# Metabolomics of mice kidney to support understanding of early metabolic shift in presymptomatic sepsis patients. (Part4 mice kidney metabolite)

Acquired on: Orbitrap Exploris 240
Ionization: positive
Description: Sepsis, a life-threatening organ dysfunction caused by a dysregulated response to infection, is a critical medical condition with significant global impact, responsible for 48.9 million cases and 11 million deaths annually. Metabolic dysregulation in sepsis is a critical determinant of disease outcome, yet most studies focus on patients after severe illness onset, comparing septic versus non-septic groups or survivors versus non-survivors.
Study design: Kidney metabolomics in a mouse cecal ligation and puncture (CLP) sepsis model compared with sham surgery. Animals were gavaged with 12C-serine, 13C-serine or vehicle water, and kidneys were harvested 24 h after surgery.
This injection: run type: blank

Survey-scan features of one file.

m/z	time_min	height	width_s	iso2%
564.359	6.78	2.8e6	3	6
608.386	6.82	1.6e6	3	-
170.118	6.84	3.9e6	3	-
210.110	6.84	8.0e5	3	-
188.128	6.84	7.4e5	3	-
172.133	6.87	2.2e6	5	-
194.115	6.87	2.1e6	4	-
155.107	6.87	1.2e6	4	-
226.141	6.87	1.2e6	4	-
652.412	6.87	1.1e6	3	-
173.117	6.87	6.5e5	4	-
326.709	6.87	6.0e5	3	-
159.065	6.90	6.2e6	3	-
236.113	6.90	4.7e6	3	-
267.132	6.90	2.3e6	3	-
200.128	6.90	1.6e6	3	-
217.107	6.91	8.7e6	3	-
173.081	6.91	8.6e5	3	-
348.722	6.91	6.1e5	3	-
357.236	6.91	6.1e5	3	-
276.181	6.95	1.1e6	3	-
379.249	6.95	7.7e5	3	-
498.804	6.95	6.6e5	5	-
219.063	6.98	9.5e5	3	-
401.262	6.98	9.4e5	3	-
320.207	6.99	1.4e6	3	-
423.275	7.01	9.6e5	3	-
445.288	7.04	1.1e6	3	-
111.117	7.05	1.2e6	3	-
203.121	7.05	9.8e5	3	-
169.120	7.05	8.5e5	3	-
69.070	7.05	8.0e5	3	-
467.302	7.06	1.1e6	3	-
325.222	7.07	6.7e5	5	-
489.315	7.08	1.0e6	3	-
511.328	7.10	1.1e6	3	-
88.021	7.10	9.8e5	3	-
241.204	7.11	3.7e6	3	-
533.341	7.12	1.0e6	3	-
159.065	7.14	2.9e6	4	-
219.138	7.14	9.7e5	3	-
335.134	7.14	6.7e5	3	-
352.160	7.15	2.9e7	3	3
275.113	7.15	1.5e7	3	2
357.116	7.15	7.5e6	3	-
366.176	7.15	1.2e6	3	-
229.227	7.15	1.1e6	3	-
373.090	7.15	1.0e6	3	-
555.354	7.15	9.6e5	3	-
241.141	7.15	6.9e5	4	-
577.367	7.16	7.9e5	3	-
321.131	7.17	6.8e5	3	-
599.380	7.17	6.8e5	3	-
223.130	7.17	6.6e5	5	-
209.201	7.18	7.2e6	3	-
218.211	7.21	4.9e6	3	-
251.185	7.21	2.7e6	5	-
273.167	7.22	6.0e5	5	-
177.112	7.23	1.3e6	3	-
103.039	7.23	1.2e6	3	-
199.094	7.23	8.7e5	3	-
183.078	7.25	3.5e6	3	-
155.047	7.25	1.3e6	3	-
161.096	7.27	3.5e6	3	-
88.021	7.27	1.3e6	3	-
223.130	7.27	1.1e6	3	-
151.112	7.27	1.1e6	3	-
179.107	7.27	1.0e6	5	-
133.101	7.27	7.0e5	3	-
179.961	7.27	6.6e5	3	-
231.207	7.28	2.4e6	3	-
211.094	7.28	8.1e5	3	-
367.238	7.30	2.3e6	3	-
163.133	7.31	1.8e7	3	1
107.070	7.31	7.9e6	3	-
89.060	7.31	5.3e6	3	-
101.096	7.31	2.0e6	3	-
185.115	7.31	1.2e6	3	-
155.107	7.31	8.8e5	6	-
83.085	7.31	6.2e5	4	-
172.133	7.32	1.6e6	4	-
227.125	7.32	1.4e6	3	-
195.099	7.32	6.4e5	3	-
129.091	7.35	8.5e5	3	-
198.149	7.36	1.1e6	3	-
171.149	7.38	3.2e7	3	-
322.210	7.38	5.1e6	3	-
300.228	7.38	4.0e6	3	-
255.207	7.38	2.7e6	3	-
89.071	7.38	1.6e6	3	-
177.127	7.38	8.4e5	4	-
200.165	7.39	5.4e6	3	-
254.173	7.39	2.9e6	3	-
222.146	7.39	2.4e6	3	-
207.159	7.39	1.8e6	3	-
95.085	7.39	1.2e6	4	-
183.138	7.39	1.1e6	3	-
201.149	7.39	6.1e5	4	-
289.212	7.40	1.0e6	3	-
243.207	7.41	6.3e5	2	-
